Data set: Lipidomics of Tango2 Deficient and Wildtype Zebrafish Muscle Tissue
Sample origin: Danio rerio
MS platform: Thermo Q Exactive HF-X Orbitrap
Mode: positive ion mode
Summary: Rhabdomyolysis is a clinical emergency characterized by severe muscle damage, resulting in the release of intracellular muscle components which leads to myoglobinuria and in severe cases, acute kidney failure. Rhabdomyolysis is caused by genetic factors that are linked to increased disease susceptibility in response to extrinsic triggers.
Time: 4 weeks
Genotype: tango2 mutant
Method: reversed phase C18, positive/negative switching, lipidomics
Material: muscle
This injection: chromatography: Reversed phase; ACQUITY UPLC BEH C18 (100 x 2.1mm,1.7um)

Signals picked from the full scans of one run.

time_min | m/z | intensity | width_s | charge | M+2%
10.05 | 1604.1656 | 9.4e6 | 7 | 1 | 44
10.05 | 653.5497 | 4.1e6 | 8 | 1 | -
10.05 | 1478.1169 | 3.7e6 | 5 | - | -
10.05 | 502.3294 | 2.8e6 | 7 | - | -
10.05 | 1498.0869 | 2.8e6 | 5 | - | -
10.05 | 737.4523 | 2.3e6 | 8 | - | -
10.05 | 1355.3702 | 2.2e6 | 53 | - | -
10.05 | 520.3398 | 1.5e6 | 5 | - | -
10.08 | 904.5907 | 9.3e6 | 8 | 1 | 25
10.08 | 218.8608 | 5.1e6 | 8 | - | -
10.08 | 886.6321 | 4.0e6 | 12 | - | -
10.08 | 743.5787 | 3.8e6 | 15 | - | -
10.08 | 747.4941 | 3.6e6 | 9 | - | -
10.08 | 893.5719 | 3.2e6 | 5 | 1 | -
10.08 | 925.5185 | 2.5e6 | 7 | - | -
10.08 | 1525.1207 | 2.4e6 | 5 | - | -
10.08 | 1161.4587 | 2.2e6 | 29 | - | -
10.08 | 509.5045 | 2.0e6 | 11 | - | -
10.08 | 1208.3333 | 1.4e6 | 12 | - | -
10.10 | 1576.1713 | 7.0e6 | 7 | 1 | -
10.10 | 762.5049 | 2.6e6 | 5 | - | -
10.10 | 341.3049 | 2.3e6 | 7 | - | -
10.10 | 546.8808 | 1.4e6 | 8 | - | -
10.12 | 695.6444 | 3.1e6 | 25 | 1 | -
10.12 | 451.8172 | 2.6e6 | 5 | 2 | -
10.12 | 788.5207 | 2.3e6 | 5 | - | -
10.12 | 713.6554 | 2.0e6 | 8 | - | -
10.12 | 641.3521 | 1.9e6 | 21 | - | -
10.14 | 1132.4748 | 6.4e6 | 24 | 2 | -
10.14 | 1600.1703 | 5.8e6 | 7 | 1 | 54
10.14 | 520.5091 | 5.5e6 | 8 | 1 | -
10.14 | 700.5727 | 4.7e6 | 7 | - | -
10.14 | 704.5577 | 4.4e6 | 7 | - | -
10.14 | 738.5277 | 4.1e6 | 5 | - | -
10.14 | 264.2686 | 4.1e6 | 7 | - | -
10.14 | 924.6095 | 4.0e6 | 5 | 1 | -
10.14 | 294.1600 | 1.7e6 | 33 | - | -
10.14 | 819.5714 | 1.7e6 | 16 | - | -
10.14 | 647.4229 | 1.3e6 | 8 | - | -
10.16 | 878.6271 | 9.5e6 | 8 | 1 | -
10.16 | 615.4988 | 7.7e6 | 6 | 1 | -
10.16 | 591.5828 | 5.9e6 | 7 | - | -
10.16 | 730.5746 | 4.7e6 | 10 | 1 | -
10.16 | 632.5258 | 4.6e6 | 6 | - | -
10.16 | 335.2582 | 2.4e6 | 12 | - | -
10.16 | 1395.5707 | 2.0e6 | 25 | - | -
10.16 | 1162.9653 | 1.7e6 | 8 | - | -
10.16 | 850.6324 | 1.6e6 | 7 | - | -
10.16 | 503.3141 | 1.3e6 | 12 | - | -
10.19 | 637.4810 | 5.4e6 | 6 | - | -
10.19 | 669.5456 | 4.2e6 | 6 | - | -
10.19 | 771.4935 | 4.0e6 | 6 | - | -
10.19 | 597.4873 | 2.3e6 | 8 | - | -
10.19 | 739.5715 | 2.2e6 | 16 | - | -
10.19 | 687.6318 | 1.5e6 | 8 | - | -
10.21 | 1642.1829 | 8.4e6 | 6 | 1 | -
10.21 | 936.6480 | 7.2e6 | 8 | 1 | -
10.21 | 763.5733 | 5.7e6 | 8 | - | -
10.21 | 738.5640 | 2.4e6 | 6 | - | -
10.21 | 873.5605 | 2.3e6 | 8 | - | -
10.21 | 736.5769 | 2.2e6 | 10 | - | -
10.21 | 844.6221 | 2.1e6 | 5 | - | -
10.21 | 1873.5073 | 1.7e6 | 28 | - | -
10.21 | 241.2354 | 1.0e6 | 18 | - | -
10.23 | 770.5098 | 7.2e6 | 8 | - | -
10.23 | 1528.1343 | 6.2e6 | 5 | 1 | 68
10.23 | 1554.1518 | 4.1e6 | 8 | 1 | 52
10.23 | 633.5261 | 4.0e6 | 10 | 1 | -
10.23 | 711.5997 | 2.5e6 | 7 | - | -
10.23 | 1093.0765 | 2.5e6 | 5 | - | -
10.25 | 1587.2118 | 7.7e6 | 5 | 1 | 48
10.25 | 556.5302 | 7.4e6 | 8 | 1 | -
10.25 | 727.5700 | 7.3e6 | 8 | 1 | -
10.25 | 1511.1773 | 6.0e6 | 5 | 1 | -
10.25 | 804.5538 | 5.6e6 | 8 | 1 | -
10.25 | 385.2737 | 5.2e6 | 8 | 1 | -
10.25 | 804.5917 | 4.7e6 | 8 | 1 | -
10.25 | 538.5212 | 4.1e6 | 8 | - | -
10.25 | 1486.1646 | 3.3e6 | 5 | - | -
10.25 | 868.5837 | 3.2e6 | 7 | - | -
10.25 | 800.5204 | 2.8e6 | 8 | - | -
10.25 | 1395.0677 | 2.4e6 | 25 | - | -
10.25 | 364.2613 | 2.2e6 | 7 | - | -
10.27 | 1505.2224 | 6.6e6 | 5 | - | -
10.27 | 1504.1386 | 4.6e6 | 7 | - | -
10.27 | 242.2479 | 4.6e6 | 8 | - | -
10.27 | 1290.1626 | 4.1e6 | 5 | 1 | -
10.27 | 726.5638 | 3.9e6 | 12 | - | -
10.27 | 589.6003 | 2.1e6 | 7 | - | -
10.27 | 738.5075 | 2.0e6 | 8 | - | -
10.29 | 1525.1983 | 8.0e6 | 5 | 1 | -
10.29 | 519.5459 | 6.4e6 | 8 | 1 | -
10.29 | 494.5205 | 5.5e6 | 8 | - | -
10.29 | 928.6455 | 5.4e6 | 7 | 1 | -
10.29 | 751.6000 | 5.2e6 | 10 | - | -
10.29 | 530.5420 | 4.7e6 | 8 | - | -
10.29 | 665.5136 | 4.2e6 | 5 | - | -
10.29 | 682.5387 | 3.9e6 | 5 | - | -
10.29 | 1066.0872 | 3.4e6 | 5 | - | -
10.29 | 337.2735 | 3.1e6 | 7 | - | -
10.29 | 489.5347 | 2.7e6 | 7 | - | -
10.29 | 288.3168 | 2.5e6 | 7 | - | -
10.29 | 383.3309 | 1.8e6 | 31 | - | -
10.32 | 769.5539 | 7.2e6 | 12 | - | -
10.32 | 687.4965 | 5.4e6 | 7 | 1 | -
10.32 | 778.5961 | 4.2e6 | 17 | - | -
10.32 | 1519.1506 | 3.3e6 | 5 | - | -
10.32 | 682.5948 | 1.1e6 | 17 | - | -
10.34 | 1161.9637 | 2.0e6 | 17 | - | -
10.34 | 641.5138 | 1.8e6 | 5 | - | -
10.34 | 677.4960 | 1.5e6 | 15 | - | -
10.34 | 1504.4073 | 1.2e6 | 18 | - | -
10.34 | 429.0891 | 1.1e6 | 27 | - | -
10.36 | 836.5455 | 8.7e6 | 9 | - | -
10.36 | 609.5247 | 6.8e6 | 7 | 1 | -
10.36 | 776.5574 | 5.7e6 | 15 | 1 | -
10.36 | 567.3239 | 4.5e6 | 5 | - | -
10.36 | 679.4482 | 4.4e6 | 7 | - | -
10.36 | 511.2613 | 3.7e6 | 5 | - | -
10.36 | 728.5592 | 3.0e6 | 5 | - | -
10.36 | 635.5393 | 2.2e6 | 8 | - | -
10.36 | 723.5999 | 1.9e6 | 24 | - | -
10.36 | 563.5760 | 1.8e6 | 8 | - | -
10.36 | 341.3054 | 1.3e6 | 8 | - | -
10.38 | 904.6432 | 8.6e6 | 7 | 1 | -
10.38 | 788.5205 | 8.6e6 | 8 | 1 | -
10.38 | 638.6087 | 7.2e6 | 7 | 1 | -
10.38 | 755.5577 | 5.7e6 | 23 | - | -
10.38 | 850.6304 | 3.9e6 | 12 | 1 | -
10.38 | 790.5731 | 2.4e6 | 5 | - | -
10.38 | 804.4946 | 2.0e6 | 5 | - | -
10.38 | 704.5806 | 1.5e6 | 12 | - | -
10.38 | 632.5254 | 1.2e6 | 5 | - | -
10.38 | 340.3940 | 1.1e6 | 8 | - | -
10.41 | 826.6324 | 5.3e6 | 8 | - | -
10.41 | 629.5497 | 4.8e6 | 8 | 1 | -
10.41 | 866.6258 | 3.8e6 | 8 | 1 | -
10.41 | 536.5039 | 1.8e6 | 5 | - | -
10.41 | 1794.4860 | 1.8e6 | 57 | - | -
10.41 | 1642.1793 | 1.7e6 | 5 | 1 | -
10.43 | 1694.2103 | 6.2e6 | 5 | 1 | 81
10.43 | 1580.1671 | 5.7e6 | 7 | 1 | 64
10.43 | 795.5697 | 5.3e6 | 15 | - | -
10.43 | 1600.1326 | 4.5e6 | 8 | 1 | -
10.43 | 1626.1499 | 3.6e6 | 5 | - | -
10.43 | 814.5375 | 3.4e6 | 7 | - | -
10.43 | 1587.2099 | 3.4e6 | 5 | 1 | -
10.43 | 898.5688 | 2.9e6 | 5 | - | -
10.43 | 1011.9086 | 2.1e6 | 15 | 1 | -
10.43 | 821.6260 | 1.6e6 | 9 | - | -
10.43 | 1652.4441 | 1.4e6 | 12 | - | -
10.45 | 1644.1968 | 7.0e6 | 5 | 1 | 42
10.45 | 1477.0987 | 5.2e6 | 7 | - | -
10.45 | 1656.1986 | 4.8e6 | 5 | 1 | -
10.45 | 218.8652 | 4.4e6 | 5 | - | -
10.45 | 1503.1153 | 3.9e6 | 12 | 1 | -
10.45 | 1618.1801 | 3.5e6 | 5 | - | -
10.45 | 1552.1721 | 3.3e6 | 5 | 1 | -
10.45 | 1592.1689 | 3.1e6 | 5 | - | -
10.45 | 1043.5150 | 2.8e6 | 5 | - | -
10.45 | 1594.1736 | 2.6e6 | 5 | - | -
10.45 | 813.4855 | 2.1e6 | 5 | - | -
10.45 | 1207.3334 | 2.0e6 | 168 | - | -
10.45 | 985.2788 | 1.8e6 | 8 | - | -
10.45 | 779.5984 | 1.8e6 | 15 | - | -
10.45 | 906.2574 | 1.7e6 | 16 | - | -
10.45 | 509.4567 | 1.5e6 | 15 | - | -
10.45 | 908.2574 | 1.4e6 | 15 | - | -
10.45 | 657.5463 | 1.2e6 | 5 | - | -
10.47 | 1567.1463 | 4.9e6 | 5 | 1 | -
10.47 | 315.3389 | 4.3e6 | 5 | - | -
10.47 | 844.5821 | 3.2e6 | 12 | 1 | -
10.47 | 641.5506 | 2.2e6 | 5 | - | -
10.47 | 1578.4239 | 1.2e6 | 17 | - | -
10.47 | 599.5032 | 1.2e6 | 8 | - | -
10.49 | 749.5237 | 7.2e6 | 5 | - | -
10.49 | 717.5735 | 7.2e6 | 7 | - | -
10.49 | 1444.1096 | 5.4e6 | 5 | - | -
10.49 | 886.6356 | 4.9e6 | 8 | 1 | -
10.49 | 602.5226 | 4.2e6 | 9 | - | -
10.49 | 884.6116 | 2.9e6 | 12 | - | -
10.49 | 690.5058 | 2.2e6 | 5 | - | -
10.49 | 563.5028 | 1.3e6 | 7 | - | -
10.49 | 283.2631 | 1.3e6 | 16 | - | -
10.52 | 754.5381 | 8.4e6 | 8 | - | -
10.52 | 780.6334 | 6.6e6 | 16 | 1 | -
10.52 | 922.6524 | 5.8e6 | 5 | - | -
10.52 | 613.5189 | 4.8e6 | 7 | - | -
10.52 | 719.6084 | 3.8e6 | 9 | - | -
10.52 | 386.3420 | 2.4e6 | 8 | - | -
10.52 | 739.5573 | 2.1e6 | 5 | - | -
10.52 | 583.5093 | 2.0e6 | 5 | - | -
10.52 | 691.5112 | 1.6e6 | 9 | - | -
10.54 | 608.6090 | 6.6e6 | 5 | 1 | -
10.54 | 1374.0134 | 5.4e6 | 4 | - | -
10.54 | 1259.5218 | 3.4e6 | 13 | 2 | -
10.54 | 1547.0971 | 1.8e6 | 7 | - | -
10.54 | 703.6272 | 1.7e6 | 32 | - | -
10.56 | 736.5427 | 9.1e6 | 5 | 1 | -
10.56 | 759.5230 | 8.9e6 | 7 | - | -
10.56 | 1363.8585 | 8.1e6 | 5 | 1 | -
10.56 | 1200.0045 | 6.7e6 | 5 | - | -
10.56 | 745.5083 | 6.5e6 | 5 | 1 | -
10.56 | 667.4476 | 6.1e6 | 5 | - | -
10.56 | 729.5207 | 5.8e6 | 5 | - | -
10.56 | 611.3842 | 5.7e6 | 5 | - | -
10.56 | 668.4523 | 5.2e6 | 5 | - | -
10.56 | 669.4596 | 5.0e6 | 5 | - | -
10.56 | 710.4861 | 4.2e6 | 5 | - | -
10.56 | 555.3243 | 3.7e6 | 5 | - | -
10.56 | 1215.9757 | 3.6e6 | 5 | 1 | -
10.56 | 1193.9969 | 3.5e6 | 5 | 1 | -
10.56 | 363.1720 | 3.1e6 | 7 | - | -
10.56 | 858.5271 | 2.5e6 | 8 | - | -
10.59 | 233.0362 | 4.1e6 | 7 | - | -
10.59 | 851.5986 | 2.2e6 | 5 | - | -
10.59 | 414.8094 | 1.7e6 | 5 | - | -
10.59 | 1261.5292 | 1.6e6 | 13 | - | -
10.61 | 846.6368 | 7.4e6 | 7 | 1 | -
10.61 | 876.6089 | 7.1e6 | 4 | - | -
10.61 | 618.6295 | 2.4e6 | 5 | - | -
10.63 | 1606.0833 | 7.1e6 | 5 | 1 | 58
10.63 | 830.5105 | 6.6e6 | 9 | 1 | -
10.63 | 218.8620 | 6.4e6 | 36 | - | -
10.63 | 706.5745 | 5.6e6 | 8 | - | -
10.63 | 697.4780 | 5.3e6 | 5 | - | -
10.63 | 1588.1993 | 4.4e6 | 5 | - | -
10.63 | 732.5892 | 4.3e6 | 5 | - | -
10.63 | 310.3104 | 2.4e6 | 5 | - | -
10.63 | 783.6082 | 2.0e6 | 8 | - | -
10.65 | 1548.0976 | 7.4e6 | 8 | - | -
10.65 | 1615.2084 | 5.6e6 | 5 | - | -
10.65 | 1591.1089 | 4.6e6 | 7 | - | -
10.65 | 730.5374 | 3.0e6 | 7 | - | -
10.65 | 589.5194 | 2.8e6 | 16 | - | -
10.65 | 341.3050 | 2.7e6 | 4 | - | -
10.65 | 808.6232 | 2.0e6 | 11 | - | -
10.67 | 218.8589 | 8.7e6 | 8 | - | -
10.67 | 1578.1475 | 7.1e6 | 11 | 1 | -
10.67 | 1568.1646 | 6.6e6 | 9 | 1 | -
10.67 | 1594.1782 | 5.8e6 | 8 | 1 | -
10.67 | 1556.1796 | 5.4e6 | 7 | 1 | -
10.67 | 1506.1412 | 5.4e6 | 8 | 1 | -
10.67 | 880.6441 | 4.5e6 | 7 | - | -
10.67 | 478.3291 | 3.6e6 | 9 | - | -
10.67 | 1622.2102 | 2.8e6 | 5 | - | -
10.67 | 1474.1418 | 2.2e6 | 7 | - | -
10.67 | 522.3546 | 1.6e6 | 8 | - | -
10.70 | 1500.1579 | 8.9e6 | 8 | 1 | -
10.70 | 496.3399 | 6.1e6 | 9 | 1 | -
10.70 | 515.4126 | 5.6e6 | 9 | 1 | -
10.70 | 888.6479 | 3.4e6 | 9 | - | -
10.70 | 504.3445 | 2.8e6 | 5 | - | -
10.70 | 757.6198 | 2.7e6 | 9 | - | -
10.70 | 226.1202 | 2.4e6 | 9 | - | -
10.72 | 719.5771 | 5.0e6 | 5 | - | -
10.72 | 1532.6508 | 4.9e6 | 5 | 2 | -
10.72 | 532.4397 | 2.7e6 | 8 | - | -
10.72 | 581.5623 | 2.3e6 | 5 | - | -
10.72 | 314.1211 | 1.8e6 | 9 | - | -
10.74 | 537.3958 | 2.7e6 | 12 | - | -
10.74 | 1041.9285 | 1.9e6 | 27 | - | -
10.76 | 783.6373 | 8.8e6 | 7 | 1 | -
10.76 | 538.5201 | 3.2e6 | 5 | - | -
10.76 | 874.6322 | 3.0e6 | 7 | 1 | -
10.76 | 502.4987 | 3.0e6 | 5 | - | -
10.76 | 338.3419 | 2.4e6 | 399 | - | -
10.76 | 1510.1205 | 2.2e6 | 7 | - | -
10.76 | 701.4100 | 1.7e6 | 17 | - | -
10.79 | 706.5747 | 9.3e6 | 7 | 1 | -
10.79 | 544.5284 | 6.8e6 | 5 | - | -
10.79 | 741.5541 | 5.7e6 | 5 | - | -
10.79 | 730.5760 | 4.6e6 | 7 | - | -
10.79 | 337.2738 | 3.6e6 | 9 | - | -
10.79 | 685.4360 | 3.3e6 | 23 | 1 | -
10.79 | 737.6151 | 2.5e6 | 5 | - | -
10.79 | 553.5297 | 2.5e6 | 11 | - | -
10.79 | 387.2896 | 2.1e6 | 5 | - | -
10.79 | 856.5832 | 1.9e6 | 13 | - | -
10.79 | 755.6214 | 1.8e6 | 11 | - | -
10.79 | 509.4568 | 1.2e6 | 28 | - | -
10.79 | 324.3264 | 1.0e6 | 62 | - | -
10.81 | 671.5611 | 6.7e6 | 8 | 1 | -
10.81 | 639.5346 | 6.1e6 | 8 | 1 | -
10.81 | 721.5070 | 2.7e6 | 35 | - | -
10.81 | 1133.9799 | 2.4e6 | 20 | - | -
10.81 | 858.5269 | 2.2e6 | 24 | - | -
10.81 | 850.5711 | 2.0e6 | 7 | - | -
10.81 | 537.5564 | 1.9e6 | 5 | - | -
10.81 | 806.6089 | 1.9e6 | 7 | - | -
10.81 | 759.6114 | 1.9e6 | 17 | - | -
10.81 | 722.5277 | 1.5e6 | 21 | - | -
10.83 | 313.2738 | 9.1e6 | 15 | - | -
10.83 | 1260.5265 | 4.7e6 | 68 | - | -
10.83 | 629.4547 | 4.4e6 | 7 | 1 | -
10.83 | 1599.2182 | 3.6e6 | 5 | - | -
10.83 | 609.5936 | 3.1e6 | 5 | - | -
10.83 | 597.5075 | 3.0e6 | 5 | - | -
10.83 | 870.5988 | 2.6e6 | 7 | - | -
10.83 | 261.2215 | 2.6e6 | 7 | - | -
10.83 | 296.2950 | 2.1e6 | 65 | - | -
10.85 | 655.4701 | 9.0e6 | 7 | 1 | -
10.85 | 623.5229 | 5.0e6 | 7 | 1 | 40
10.85 | 749.5101 | 4.5e6 | 7 | - | -
10.85 | 1259.5227 | 2.9e6 | 69 | - | -
10.85 | 732.5905 | 2.5e6 | 13 | - | -
10.85 | 712.5703 | 1.4e6 | 21 | - | -
10.88 | 846.6393 | 6.1e6 | 7 | 1 | -
10.88 | 605.5506 | 5.7e6 | 11 | 1 | -
10.88 | 692.5191 | 3.3e6 | 9 | - | -
10.88 | 341.3053 | 2.0e6 | 8 | - | -
10.88 | 1386.5708 | 1.9e6 | 21 | - | -
10.88 | 816.5511 | 1.8e6 | 7 | - | -
10.88 | 655.5595 | 1.6e6 | 7 | - | -
10.88 | 1006.9318 | 1.5e6 | 17 | - | -
10.88 | 673.6505 | 1.4e6 | 12 | - | -
10.88 | 1563.1319 | 1.4e6 | 5 | - | -
10.88 | 1560.1924 | 1.3e6 | 5 | 1 | -
10.88 | 889.6512 | 1.1e6 | 8 | - | -
10.90 | 815.6313 | 8.5e6 | 13 | 1 | -
10.90 | 1536.0972 | 6.1e6 | 5 | 1 | 51
10.90 | 740.5207 | 4.3e6 | 8 | - | -
10.90 | 1486.0838 | 3.7e6 | 5 | 1 | 56
10.90 | 551.5042 | 3.3e6 | 9 | - | -
10.90 | 1534.1830 | 2.9e6 | 8 | 1 | -
10.90 | 806.5113 | 2.6e6 | 5 | - | -
10.90 | 619.6140 | 2.3e6 | 7 | - | -
10.90 | 707.4886 | 2.0e6 | 19 | - | -
10.90 | 765.5797 | 1.7e6 | 12 | - | -
10.90 | 1513.1067 | 1.6e6 | 5 | - | -
10.90 | 363.3302 | 1.6e6 | 107 | - | -
10.90 | 736.5074 | 1.5e6 | 28 | - | -
10.90 | 827.6326 | 1.0e6 | 5 | - | -
10.92 | 884.6168 | 2.6e6 | 7 | 1 | -
10.92 | 649.5197 | 1.3e6 | 5 | - | -
10.92 | 986.8868 | 1.1e6 | 28 | - | -
10.94 | 689.5115 | 8.8e6 | 8 | 1 | 44
10.94 | 808.6230 | 8.3e6 | 15 | - | -
10.94 | 679.4709 | 6.1e6 | 7 | - | -
10.94 | 667.5307 | 5.4e6 | 8 | 1 | -
10.94 | 809.6580 | 4.4e6 | 7 | 1 | -
10.94 | 868.6440 | 2.2e6 | 20 | 1 | -
10.94 | 623.5024 | 2.2e6 | 5 | - | -
10.94 | 848.6559 | 1.9e6 | 13 | - | -
10.94 | 311.2369 | 1.6e6 | 5 | - | -
10.94 | 1523.1962 | 1.4e6 | 9 | - | -
10.94 | 1946.5236 | 7.7e5 | 24 | - | -
10.96 | 684.5565 | 8.2e6 | 8 | 1 | 32
10.96 | 559.5168 | 7.8e6 | 9 | 1 | -
10.96 | 874.5729 | 5.2e6 | 7 | - | -
10.96 | 956.6737 | 4.2e6 | 5 | 1 | -
10.96 | 758.6073 | 3.6e6 | 16 | - | -
10.96 | 1610.2172 | 3.5e6 | 5 | 1 | -
10.96 | 543.5444 | 2.7e6 | 8 | - | -
10.96 | 705.4874 | 2.6e6 | 11 | - | -
10.96 | 665.6534 | 2.6e6 | 405 | 1 | -
10.96 | 647.5233 | 2.5e6 | 7 | - | -
10.96 | 673.5390 | 1.8e6 | 8 | - | -
10.96 | 535.4726 | 1.3e6 | 17 | - | -
10.96 | 1200.9867 | 1.3e6 | 8 | - | -
10.96 | 631.5652 | 9.9e5 | 9 | - | -
10.96 | 561.4881 | 9.8e5 | 15 | - | -
10.99 | 1012.6784 | 9.0e6 | 5 | 1 | 19
10.99 | 598.5173 | 5.7e6 | 5 | - | -
10.99 | 582.5441 | 3.9e6 | 7 | 1 | -
10.99 | 996.7052 | 2.8e6 | 5 | - | -
10.99 | 299.3058 | 2.4e6 | 11 | - | -
10.99 | 343.2958 | 2.2e6 | 65 | - | -
10.99 | 576.5360 | 1.6e6 | 5 | - | -
10.99 | 284.2949 | 1.5e6 | 16 | - | -
10.99 | 241.2357 | 1.1e6 | 55 | - | -
10.99 | 575.4656 | 1.1e6 | 13 | - | -
10.99 | 1356.3711 | 9.6e5 | 20 | - | -
11.01 | 385.2740 | 6.6e6 | 9 | 1 | -
11.01 | 522.5251 | 3.4e6 | 7 | - | -
11.01 | 294.3156 | 2.6e6 | 7 | - | -
11.01 | 1554.1221 | 2.6e6 | 5 | - | -
11.01 | 534.5246 | 2.6e6 | 8 | - | -
11.01 | 814.5134 | 2.4e6 | 5 | - | -
11.01 | 804.5495 | 1.7e6 | 8 | - | -
11.01 | 371.3273 | 1.2e6 | 34 | - | -
11.01 | 1801.4845 | 8.7e5 | 12 | - | -
11.03 | 392.2925 | 5.3e6 | 7 | - | -
11.03 | 540.5352 | 4.9e6 | 7 | - | -
11.03 | 769.6224 | 4.1e6 | 5 | - | -
11.03 | 1520.1016 | 3.3e6 | 5 | - | -
11.03 | 688.5283 | 2.1e6 | 7 | - | -
11.03 | 1522.1094 | 2.0e6 | 5 | - | -
11.03 | 828.5524 | 1.8e6 | 5 | - | -
11.03 | 1868.5071 | 1.1e6 | 22 | - | -
11.03 | 1945.5260 | 8.8e5 | 11 | - | -
11.05 | 780.6090 | 8.8e6 | 13 | 1 | -
11.05 | 766.5368 | 5.8e6 | 7 | 1 | -
11.05 | 752.5602 | 4.6e6 | 8 | 1 | -
11.05 | 764.5668 | 4.0e6 | 28 | 1 | 45
11.05 | 809.6258 | 3.6e6 | 8 | - | -
11.05 | 754.5918 | 3.3e6 | 5 | 1 | -
11.05 | 587.5040 | 2.9e6 | 8 | 1 | -
11.05 | 794.6517 | 2.8e6 | 11 | 1 | -
11.05 | 737.5114 | 2.6e6 | 19 | - | -
